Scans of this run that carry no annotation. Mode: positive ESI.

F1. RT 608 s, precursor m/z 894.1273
[
	157.120 10
	371.242 11
	841.579 9
	842.265 16
	872.609 12
	889.635 9
	891.132 20
	891.636 26
	892.159 12
	894.124 100
]

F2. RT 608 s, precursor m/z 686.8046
[
	389.254 12
	525.353 11
	667.459 19
	667.785 41
	668.110 9
	679.494 9
	683.958 9
	684.478 11
	684.803 11
	686.802 100
]

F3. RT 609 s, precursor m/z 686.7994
[
	81.028 11
	99.075 9
	233.168 6
	365.136 7
	447.295 8
	667.459 9
	667.795 12
	684.464 8
	685.164 7
	686.801 100
]

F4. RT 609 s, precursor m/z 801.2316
[
	87.042 54
	117.090 29
	157.124 34
	200.123 32
	783.535 35
	783.871 32
	798.215 32
	799.230 42
	799.557 45
	801.220 100
]

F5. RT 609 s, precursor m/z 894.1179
[
	87.042 16
	783.869 10
	841.579 9
	841.906 21
	890.634 9
	891.006 9
	891.145 18
	891.637 24
	892.148 19
	894.128 100
]

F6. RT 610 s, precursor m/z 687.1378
[
	175.133 8
	233.173 8
	667.457 10
	667.796 7
	668.125 7
	683.443 7
	684.469 7
	685.140 12
	685.439 58
	687.138 100
]

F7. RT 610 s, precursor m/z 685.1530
[
	81.030 90
	117.087 43
	175.132 87
	185.116 48
	200.120 44
	366.148 58
	667.462 92
	667.793 44
	679.474 100
	683.432 51
]

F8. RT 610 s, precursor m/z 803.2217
[
	87.042 21
	99.078 13
	783.549 12
	783.864 28
	784.204 12
	799.650 12
	800.566 22
	801.233 27
	801.571 33
	803.216 100
]

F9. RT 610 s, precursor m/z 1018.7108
[
	233.177 15
	668.130 11
	990.182 14
	1015.232 13
	1015.698 20
	1016.157 12
	1016.240 49
	1016.310 11
	1016.741 33
	1018.714 100
]

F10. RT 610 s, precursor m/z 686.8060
[
	117.090 5
	175.128 5
	243.162 4
	365.142 4
	409.265 6
	667.448 8
	684.471 6
	684.815 7
	685.145 4
	686.803 100
]

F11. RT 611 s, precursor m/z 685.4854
[
	117.089 100
	186.126 70
	247.836 39
	325.223 77
	337.105 51
	389.254 55
	667.459 73
	668.121 40
	680.463 44
	683.441 38
]

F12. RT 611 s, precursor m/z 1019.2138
[
	679.457 8
	783.544 7
	990.199 7
	1015.198 6
	1015.710 16
	1016.226 23
	1016.726 11
	1017.240 10
	1017.704 33
	1019.208 100
]

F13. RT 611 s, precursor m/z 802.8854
[
	87.043 30
	583.390 11
	783.886 18
	784.219 12
	784.540 19
	799.909 16
	800.548 23
	800.892 38
	801.220 36
	802.886 100
]

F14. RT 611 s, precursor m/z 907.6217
[
	117.091 12
	355.439 9
	884.600 12
	886.598 9
	903.120 14
	903.623 13
	904.623 9
	905.143 21
	905.651 18
	907.622 100
]

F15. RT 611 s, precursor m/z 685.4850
[
	81.028 55
	87.043 68
	99.082 66
	101.094 49
	117.090 100
	175.132 91
	215.145 52
	233.176 63
	273.197 59
	679.462 69
]

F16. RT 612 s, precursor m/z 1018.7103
[
	87.043 6
	429.273 5
	795.551 4
	989.700 5
	994.690 5
	1015.205 7
	1015.711 9
	1016.233 16
	1016.750 10
	1018.702 100
]

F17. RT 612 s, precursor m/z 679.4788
[
	337.104 46
	338.107 11
	365.137 100
	366.139 23
	367.142 8
	631.404 3
	676.791 8
	677.126 9
	677.414 15
	677.463 7
]

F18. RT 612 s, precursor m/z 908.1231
[
	99.081 12
	157.124 13
	337.106 14
	884.617 11
	904.645 13
	904.987 13
	905.146 21
	905.634 67
	906.146 10
	908.124 100
]

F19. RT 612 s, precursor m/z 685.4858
[
	87.042 38
	101.095 38
	117.089 100
	186.125 37
	215.138 49
	233.175 41
	244.163 38
	331.210 32
	563.375 38
	621.419 33
]

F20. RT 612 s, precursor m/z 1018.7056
[
	87.043 4
	273.182 4
	505.330 4
	795.551 6
	1015.203 15
	1015.711 13
	1016.229 16
	1016.581 5
	1016.720 19
	1018.705 100
]

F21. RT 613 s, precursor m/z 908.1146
[
	157.120 12
	855.601 7
	884.630 10
	903.615 14
	904.112 7
	904.620 11
	905.150 20
	905.650 19
	906.142 10
	908.115 100
]

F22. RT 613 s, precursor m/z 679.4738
[
	117.090 4
	337.104 44
	338.107 11
	365.136 100
	366.137 23
	367.137 3
	676.786 8
	677.122 9
	677.412 15
	677.795 6
]

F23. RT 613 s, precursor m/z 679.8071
[
	117.088 4
	175.130 4
	337.105 55
	338.107 11
	365.135 100
	366.139 28
	447.290 4
	676.791 6
	677.121 6
	677.411 24
]

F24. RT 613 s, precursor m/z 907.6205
[
	87.043 8
	117.091 8
	884.617 9
	885.114 13
	903.122 14
	903.591 11
	903.634 17
	905.137 21
	905.639 29
	907.618 100
]

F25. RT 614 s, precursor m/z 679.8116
[
	117.092 5
	186.123 4
	267.175 5
	337.104 41
	338.107 11
	365.136 100
	366.140 18
	676.787 6
	677.129 7
	677.408 17
]

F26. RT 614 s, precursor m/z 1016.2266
[
	87.044 68
	117.089 21
	175.139 18
	563.384 18
	621.410 20
	679.465 17
	994.655 17
	995.191 29
	1013.220 17
	1016.229 100
]

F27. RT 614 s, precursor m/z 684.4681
[
	87.043 85
	117.089 100
	175.131 64
	233.174 49
	267.178 61
	366.138 53
	447.292 50
	563.375 49
	621.429 45
	679.459 69
]

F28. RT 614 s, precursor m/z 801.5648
[
	87.042 100
	99.079 31
	117.090 24
	496.318 26
	496.838 27
	783.887 28
	795.552 28
	798.902 23
	799.258 66
	799.523 26
]

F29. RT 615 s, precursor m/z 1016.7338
[
	87.043 30
	99.080 9
	101.095 9
	563.386 14
	994.682 16
	995.182 11
	1013.750 17
	1014.258 13
	1015.212 97
	1016.734 100
]

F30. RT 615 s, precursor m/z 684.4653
[
	117.090 89
	175.133 59
	247.832 72
	267.176 100
	302.210 53
	305.874 53
	325.224 53
	447.294 68
	621.418 55
	679.459 61
]

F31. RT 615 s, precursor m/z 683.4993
[
	117.089 64
	175.134 39
	337.105 63
	338.106 51
	365.137 100
	366.139 84
	438.286 44
	447.289 39
	467.313 45
	679.460 54
]

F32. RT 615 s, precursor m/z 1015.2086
[
	87.043 45
	117.091 49
	203.124 23
	621.409 42
	969.664 22
	994.672 35
	995.177 47
	1012.727 25
	1013.257 25
	1015.212 100
]

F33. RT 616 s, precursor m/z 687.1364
[
	87.043 5
	117.089 4
	175.132 4
	215.144 3
	306.205 3
	679.469 4
	684.812 3
	685.151 7
	685.436 85
	687.137 100
]

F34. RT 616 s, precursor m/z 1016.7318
[
	87.042 55
	117.089 22
	505.330 23
	679.460 27
	795.532 22
	969.682 23
	994.676 41
	995.183 30
	1015.205 100
	1016.729 73
]

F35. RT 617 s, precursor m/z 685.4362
[
	117.090 1
	186.123 1
	215.145 1
	267.177 1
	305.871 1
	325.219 1
	447.290 1
	621.414 1
	679.466 1
	685.436 100
]

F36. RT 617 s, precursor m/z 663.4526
[
	327.079 31
	383.141 31
	439.200 36
	495.267 92
	496.274 17
	551.330 67
	552.335 27
	607.393 27
	608.400 18
	663.455 100
]

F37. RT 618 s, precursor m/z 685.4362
[
	117.091 1
	175.131 1
	267.177 1
	438.286 1
	447.295 1
	467.310 1
	505.338 1
	665.462 1
	679.463 1
	685.436 100
]

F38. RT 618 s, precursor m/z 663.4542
[
	327.078 26
	383.140 40
	439.203 40
	495.266 78
	496.271 26
	551.330 48
	552.333 18
	607.389 41
	608.396 17
	663.454 100
]

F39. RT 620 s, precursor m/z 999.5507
[
	337.105 100
	338.107 19
	685.436 19
	686.433 6
]

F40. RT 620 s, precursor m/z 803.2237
[
	87.043 6
	117.089 5
	143.080 6
	175.135 6
	799.585 6
	800.558 13
	800.877 10
	801.230 22
	801.570 28
	803.223 100
]

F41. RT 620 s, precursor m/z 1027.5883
[
	365.075 4
	365.135 100
	366.137 20
	367.142 4
	685.440 11
	686.437 8
	1025.621 2
	1025.665 3
]

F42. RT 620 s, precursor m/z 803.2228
[
	87.040 5
	175.134 8
	363.916 5
	795.542 5
	795.903 6
	800.559 9
	800.879 8
	801.227 19
	801.573 26
	803.224 100
]

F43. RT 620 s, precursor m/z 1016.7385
[
	203.124 13
	621.419 22
	679.466 18
	737.496 13
	795.545 13
	853.588 18
	995.189 14
	1014.248 12
	1015.208 25
	1016.736 100
]

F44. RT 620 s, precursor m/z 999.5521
[
	337.104 100
	338.107 14
	339.109 2
	685.436 13
	686.439 8
	687.439 3
]

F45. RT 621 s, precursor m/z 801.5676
[
	175.133 51
	186.124 36
	273.192 42
	409.269 37
	467.308 35
	496.328 35
	737.498 64
	795.901 36
	799.560 46
	801.565 100
]

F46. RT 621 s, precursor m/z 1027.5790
[
	365.086 4
	365.135 100
	366.137 21
	367.139 5
	685.432 11
	686.431 4
	1025.666 7
]

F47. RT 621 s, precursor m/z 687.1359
[
	117.089 3
	244.167 2
	267.175 2
	679.467 3
	685.149 4
	685.435 100
	687.136 81
]

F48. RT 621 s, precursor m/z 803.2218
[
	305.869 5
	438.288 4
	467.309 4
	583.394 4
	795.541 5
	800.551 7
	800.890 5
	801.227 15
	801.567 24
	803.220 100
]

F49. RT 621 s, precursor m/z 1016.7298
[
	87.042 15
	389.258 23
	563.375 22
	621.413 13
	679.465 20
	795.547 15
	911.624 14
	995.177 17
	1015.206 36
	1016.732 100
]

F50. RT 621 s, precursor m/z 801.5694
[
	87.043 56
	117.089 30
	409.264 29
	447.290 27
	496.335 40
	505.336 37
	621.410 25
	679.452 26
	795.542 32
	801.562 100
]

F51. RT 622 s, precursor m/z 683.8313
[
	117.089 63
	305.872 79
	438.289 63
	447.293 69
	495.267 80
	505.335 77
	621.417 77
	663.450 100
	664.452 67
	679.466 83
]

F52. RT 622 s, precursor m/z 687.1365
[
	117.090 3
	186.121 3
	267.174 2
	325.221 3
	447.289 3
	621.418 3
	679.467 4
	685.148 5
	685.436 93
	687.137 100
]

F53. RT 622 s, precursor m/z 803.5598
[
	87.043 5
	467.311 5
	621.429 5
	795.544 6
	800.563 8
	800.896 9
	801.230 17
	801.568 25
	801.904 22
	803.558 100
]

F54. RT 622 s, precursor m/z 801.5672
[
	117.091 42
	175.132 39
	305.872 35
	409.270 40
	467.306 34
	505.330 33
	563.377 34
	737.497 33
	795.540 45
	801.557 100
]

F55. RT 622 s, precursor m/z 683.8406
[
	117.090 100
	267.179 59
	366.140 50
	438.289 49
	447.287 49
	495.266 59
	621.414 57
	663.455 80
	664.453 52
	679.464 52
]

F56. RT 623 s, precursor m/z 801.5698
[
	87.043 17
	175.132 27
	325.217 21
	467.312 17
	505.333 16
	563.379 17
	621.410 15
	795.544 28
	799.585 20
	801.568 100
]

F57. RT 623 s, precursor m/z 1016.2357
[
	99.079 14
	115.074 15
	563.373 15
	621.423 30
	679.467 29
	680.464 15
	737.506 21
	795.533 20
	796.552 13
	1016.235 100
]

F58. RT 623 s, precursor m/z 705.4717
[
	99.081 3
	186.126 3
	365.134 100
	366.141 9
	663.457 3
	686.799 17
	687.139 15
	687.813 5
	702.526 4
	705.476 21
]

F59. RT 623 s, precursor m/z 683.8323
[
	175.132 63
	267.176 88
	366.141 93
	389.254 60
	438.291 69
	447.295 100
	467.315 73
	505.333 65
	664.463 63
	679.465 98
]

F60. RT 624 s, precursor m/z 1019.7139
[
	621.415 6
	737.504 3
	795.542 4
	853.585 4
	1016.231 19
	1016.731 19
	1017.237 17
	1017.689 17
	1018.187 24
	1019.713 100
]

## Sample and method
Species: Homo sapiens
Instrument: maXis
Material: feces
Project: Danone fermentation study
Tags: fecal, fermentation, fermented foods
Accession: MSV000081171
